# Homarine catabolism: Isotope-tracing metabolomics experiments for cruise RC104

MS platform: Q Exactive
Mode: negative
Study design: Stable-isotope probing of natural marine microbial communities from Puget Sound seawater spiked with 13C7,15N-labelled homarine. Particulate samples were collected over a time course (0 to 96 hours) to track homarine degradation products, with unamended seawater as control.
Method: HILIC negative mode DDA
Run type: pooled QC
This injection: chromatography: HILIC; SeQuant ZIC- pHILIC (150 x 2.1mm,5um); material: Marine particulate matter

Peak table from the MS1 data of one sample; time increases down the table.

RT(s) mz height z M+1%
248 111.019 4.4e4 - -
248 185.012 2.0e4 - -
248 115.006 1.2e4 - -
250 211.911 3.3e4 - -
251 103.039 2.7e4 - -
252 145.051 4.3e4 - -
252 133.031 3.1e4 - -
252 171.067 2.5e4 - -
252 207.087 1.3e4 - -
254 180.071 1.9e4 - -
255 61.115 1.7e4 - -
255 215.082 1.3e4 - -
255 337.330 1.2e4 - -
256 156.995 1.2e4 - -
257 212.123 1.4e4 - -
257 132.019 1.4e4 - -
259 145.051 5.7e4 - -
259 133.051 4.1e4 - -
259 139.006 3.3e4 - -
259 186.078 2.7e4 - -
259 159.066 2.4e4 - -
259 171.067 2.2e4 - -
259 119.060 1.4e4 - -
259 101.023 1.2e4 - -
261 194.905 3.6e4 - -
261 108.055 2.5e4 - -
261 113.034 1.4e4 - -
263 82.028 7.0e4 - -
263 65.013 4.9e4 - -
263 124.050 3.7e4 - -
263 111.055 3.3e4 - -
263 95.024 2.9e4 - -
263 152.038 2.4e4 - -
263 93.008 2.2e4 - -
263 99.924 1.6e4 - -
263 121.039 1.5e4 - -
263 61.005 1.2e4 - -
264 121.028 3.1e4 - -
264 108.995 2.1e4 - -
264 127.050 1.2e4 - -
265 96.910 1.3e4 - -
266 212.876 1.7e4 - -
266 211.786 1.6e4 - -
266 212.027 1.5e4 - -
266 160.014 1.4e4 - -
266 212.361 1.2e4 - -
268 147.066 2.4e4 - -
268 61.003 1.7e4 - -
268 95.984 1.2e4 - -
270 236.124 1.5e4 - -
270 135.035 1.2e4 - -
272 61.017 5.3e4 - -
273 107.933 1.4e4 - -
274 61.115 9.0e4 - -
274 246.929 1.7e4 - -
276 92.024 9.3e4 - -
276 120.055 7.9e4 - -
276 105.044 6.9e4 - -
276 121.051 6.4e4 - -
276 145.051 6.3e4 - -
276 148.050 5.4e4 - -
276 134.035 5.1e4 - -
276 68.013 4.9e4 - -
276 133.051 4.4e4 - -
276 130.040 3.8e4 - -
276 108.055 3.5e4 - -
276 159.066 3.1e4 - -
276 207.088 3.1e4 - -
276 96.008 2.4e4 - -
276 144.056 2.3e4 - -
276 162.066 2.0e4 - -
276 173.082 2.0e4 - -
276 175.061 1.7e4 - -
276 250.036 1.6e4 - -
278 172.957 4.7e4 - -
281 114.933 1.7e4 - -
282 182.930 1.2e4 - -
284 173.045 1.5e4 - -
284 95.984 1.3e4 - -
289 212.132 9.1e4 - -
289 146.096 5.9e4 - -
289 212.237 5.7e4 - -
289 88.039 4.0e4 - -
289 212.025 3.9e4 - -
289 135.035 1.9e4 - -
290 84.008 9.3e4 - -
290 123.055 9.1e4 - -
290 283.636 8.5e4 - -
290 65.013 8.2e4 - -
290 120.055 8.1e4 - -
290 105.044 7.9e4 - -
290 212.016 7.9e4 - -
290 131.035 7.3e4 - -
290 61.036 6.9e4 - -
290 107.043 6.6e4 - -
290 68.013 6.1e4 - -
290 110.035 5.4e4 - -
290 66.008 5.0e4 - -
290 283.631 5.0e4 - -
290 118.040 4.9e4 - -
